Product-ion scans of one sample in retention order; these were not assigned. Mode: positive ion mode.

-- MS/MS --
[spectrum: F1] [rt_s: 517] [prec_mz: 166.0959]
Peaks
166.097   100
151.011   16
148.087   11
137.080   8
132.941   10
125.084   10
124.087   44
123.094   14
121.078   12
120.078   10
84.053   12

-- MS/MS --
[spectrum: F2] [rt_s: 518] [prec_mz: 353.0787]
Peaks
353.081   66
351.211   100
351.180   47
351.121   31
347.810   16
346.296   37
341.379   18
338.414   18
338.348   31
331.296   32
316.178   26
313.016   41
312.327   37
312.176   35
269.168   22
261.218   28
254.131   27
233.158   29
221.222   48
216.926   35
201.853   9
183.103   44
173.152   45
158.992   43
153.085   11
152.110   53
140.110   27
121.097   12
113.124   42
99.112   39
99.037   4

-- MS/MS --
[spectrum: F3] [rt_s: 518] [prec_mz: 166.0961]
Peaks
166.096   100
151.075   9
149.083   5
147.927   8
139.986   12
126.060   8
125.090   8
125.074   11
124.087   45

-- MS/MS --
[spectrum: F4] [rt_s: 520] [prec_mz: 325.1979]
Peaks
325.197   100
323.319   14
309.228   18
307.191   11
303.260   19
291.160   25
285.180   16
284.292   17
279.921   24
270.140   17
244.813   2
217.055   24
205.197   17
187.856   17
187.146   23
185.150   17
177.164   15
163.091   32
149.058   11
148.825   23
90.977   25
87.048   25

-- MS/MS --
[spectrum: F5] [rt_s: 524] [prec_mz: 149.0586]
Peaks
149.061   100
133.072   12
121.928   13
116.975   11
107.144   11
106.037   12
105.032   28

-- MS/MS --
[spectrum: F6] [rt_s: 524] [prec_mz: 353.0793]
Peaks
353.074   51
351.217   100
351.173   38
351.130   30
335.266   25
334.299   30
333.203   27
317.254   25
295.153   21
293.131   15
292.128   19
272.269   22
268.305   24
249.259   8
235.092   3
221.145   26
216.924   34
215.147   37
209.966   27
189.090   31
177.090   13
163.145   24
149.090   25
133.090   20
112.974   40
104.035   3
101.096   25
95.085   31
83.052   30

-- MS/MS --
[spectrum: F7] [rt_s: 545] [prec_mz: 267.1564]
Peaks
267.157   100
265.133   15
251.143   7
249.156   13
223.107   7
209.137   10
208.123   13
207.072   12
200.864   14
167.109   11
165.093   9
163.203   12
149.131   12
137.055   15
105.071   15

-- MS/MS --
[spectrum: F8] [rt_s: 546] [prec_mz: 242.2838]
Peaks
242.286   100
239.010   9
227.199   10
227.163   10
223.169   7
221.007   6
214.117   1
209.151   10
197.989   15
194.165   7
183.074   13
181.161   10
179.000   8
176.066   8
174.939   7
173.009   17
163.005   10
161.971   9
156.073   9
135.111   4

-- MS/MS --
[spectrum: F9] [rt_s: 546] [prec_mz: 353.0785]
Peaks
353.076   29
351.275   14
351.216   100
351.179   19
351.131   15
335.325   17
334.304   16
334.208   19
333.206   14
333.144   11
313.773   2
313.150   15
303.157   17
295.170   19
294.177   17
282.191   2
262.173   15
260.733   2
237.084   22
223.133   16
216.939   18
205.157   19
198.079   14
179.141   15
162.072   2
157.120   24
128.154   18
125.054   20
123.118   15
113.092   13
100.964   8
98.913   13
80.944   15

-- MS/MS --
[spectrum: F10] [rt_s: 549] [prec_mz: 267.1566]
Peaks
267.158   100
251.128   8
250.151   11
249.142   10
209.108   11
195.788   5
191.110   11
139.033   9
106.064   2
99.041   9
97.061   6
89.899   1

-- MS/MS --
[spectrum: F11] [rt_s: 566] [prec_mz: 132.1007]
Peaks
132.101   100
116.065   6
112.023   5
109.016   11
104.945   11
86.095   77

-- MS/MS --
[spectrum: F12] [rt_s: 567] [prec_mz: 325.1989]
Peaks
325.200   100
323.176   19
323.124   9
322.167   9
309.207   19
307.216   8
307.112   12
282.165   10
279.163   23
269.149   17
269.107   14
266.173   6
263.898   7
243.000   1
225.937   1
222.155   11
213.016   12
203.115   5
190.024   10
158.962   9
149.056   13
118.976   8
113.069   10
99.042   16
90.976   13

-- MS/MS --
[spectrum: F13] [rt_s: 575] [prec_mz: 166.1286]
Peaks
166.129   73
149.109   9
148.115   11
147.105   8
139.148   9
139.092   10
125.114   18
125.092   10
124.131   10
124.107   100
123.924   5
120.860   3
110.098   7
105.052   10
97.017   10
81.915   11
80.963   8

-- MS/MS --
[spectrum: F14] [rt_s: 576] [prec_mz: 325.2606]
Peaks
325.261   100
323.241   10
310.233   6
309.267   9
308.240   9
307.243   7
306.190   9
301.700   9
288.258   5
288.214   11
280.278   2
270.186   6
269.182   13
267.210   10
225.197   6
211.113   2
203.165   8
189.061   9
159.005   15
142.135   9
126.997   2
115.133   10
90.994   11
87.060   14
82.959   9

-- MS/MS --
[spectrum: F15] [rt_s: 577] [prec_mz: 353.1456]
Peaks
353.150   18
351.280   100
351.241   21
351.183   18
347.673   12
334.357   13
334.348   22
333.287   14
333.258   15
303.962   16
294.219   10
291.212   9
283.171   7
279.184   12
271.255   7
261.255   10
231.170   8
223.012   10
216.959   11
184.926   14
155.079   18
150.115   12
142.966   13
138.933   15
101.077   10
89.074   12
80.959   19
77.087   8

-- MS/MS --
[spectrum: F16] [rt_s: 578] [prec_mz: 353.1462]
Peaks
353.147   22
351.284   100
350.151   14
335.344   12
335.301   6
334.367   8
334.301   10
333.360   9
333.273   9
333.026   4
293.204   13
293.172   13
291.253   14
285.162   11
284.209   10
254.186   9
227.998   12
226.997   23
221.182   12
216.965   12
211.189   9
206.140   10
195.137   7
192.157   11
158.997   6
157.115   12
151.121   15
143.004   15
125.104   14
99.096   5
97.123   14
90.992   10
80.967   9

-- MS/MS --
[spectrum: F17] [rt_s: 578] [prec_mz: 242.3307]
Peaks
230.086   84
225.129   100
223.182   99
217.170   81
207.181   68
203.049   77
185.053   84
180.020   90
178.827   100
176.101   86
167.133   9
123.109   70

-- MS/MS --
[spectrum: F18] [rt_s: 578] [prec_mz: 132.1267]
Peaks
132.127   100
120.299   12
108.533   13
99.579   2
99.531   37
88.381   10
87.743   6
87.115   29
86.317   3
86.169   6
86.130   17
86.111   73
76.535   10
75.506   12

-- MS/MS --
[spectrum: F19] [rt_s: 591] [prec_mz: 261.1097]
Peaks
261.110   100
243.121   5
243.059   3
242.155   3
230.824   5
229.226   4
227.164   6
215.162   5
209.160   4
207.132   5
202.119   4
202.097   4
182.120   4
180.140   4
174.001   5
167.099   5
161.132   5
160.137   5
139.068   6
135.090   3
127.123   5
124.108   5
93.069   4
82.947   6

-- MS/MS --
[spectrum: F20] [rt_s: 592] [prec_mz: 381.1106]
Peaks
379.191   100
377.209   14
366.195   31
365.287   33
364.303   38
363.306   49
349.196   71
344.384   46
335.307   27
335.274   43
329.223   35
323.156   50
313.122   39
312.047   47
307.861   48
280.135   29
275.853   40
247.117   47
246.989   43
243.946   28
242.917   54
239.133   38
238.881   12
229.106   47
226.957   56
184.884   55
177.048   37
176.071   72
175.015   28
167.050   39
147.119   50
120.975   48

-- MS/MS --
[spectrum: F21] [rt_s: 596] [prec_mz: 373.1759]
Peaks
371.299   34
371.264   26
371.213   29
371.149   47
356.042   28
339.246   46
334.187   36
327.224   31
314.221   43
314.175   31
313.180   100
309.206   22
276.153   37
273.806   5
272.158   30
271.168   42
258.824   39
257.116   26
254.728   5
238.909   34
218.919   36
210.877   20
209.149   38
191.025   38
189.110   59
185.898   23
158.960   45
124.095   42
88.011   5

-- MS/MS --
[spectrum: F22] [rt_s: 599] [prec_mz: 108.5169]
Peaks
100.014   15
99.139   4
98.891   6
98.029   18
98.011   15
97.862   5
96.008   50
95.011   24
94.907   6
92.887   14
87.003   100
86.004   26
85.898   7
85.071   14
78.008   13

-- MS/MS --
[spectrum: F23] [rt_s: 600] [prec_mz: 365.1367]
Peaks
365.138   100
363.159   4
362.118   5
359.901   5
355.941   5
350.386   4
344.059   4
341.178   4
338.862   4
332.666   4
320.831   4
319.159   8
313.098   4
292.839   4
282.880   4
268.924   4
266.912   6
264.871   7
250.938   4
248.896   4
243.104   6
240.957   5
236.873   4
230.885   5
229.073   4
228.880   5
226.933   4
214.911   5
212.952   4
194.051   5
183.168   5
182.171   4
174.902   5
134.092   4
133.926   4
105.033   6

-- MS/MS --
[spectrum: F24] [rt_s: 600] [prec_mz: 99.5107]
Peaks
98.001   20
97.028   32
97.009   63
96.009   33
95.952   15
90.945   17
89.000   38
88.018   18
87.999   39
87.003   100
81.934   14
77.996   41

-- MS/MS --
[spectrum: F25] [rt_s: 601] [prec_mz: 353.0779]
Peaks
353.075   100
351.213   12
351.176   16
347.198   14
343.217   11
341.871   13
337.201   16
332.863   10
332.225   17
329.925   16
329.889   14
329.857   16
329.171   17
328.148   12
326.849   14
325.894   12
322.858   9
311.182   14
310.103   14
309.970   5
304.906   5
303.848   21
300.834   7
300.148   6
296.122   12
292.062   11
284.888   11
283.253   10
276.882   10
232.123   11
230.138   14
229.050   15
220.988   11
208.915   19
204.932   14
121.106   18

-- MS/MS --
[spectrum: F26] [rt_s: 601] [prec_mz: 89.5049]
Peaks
87.002   100
86.925   3
86.003   7
79.016   8
78.994   5
77.998   4

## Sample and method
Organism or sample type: Homo sapiens
MS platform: maXis
Preparation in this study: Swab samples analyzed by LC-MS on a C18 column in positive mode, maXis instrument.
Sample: method: C18 column, positive mode, maXis; material: skin swab, eye
Project: Surferbiome London
Tags: surferbiome, american gut
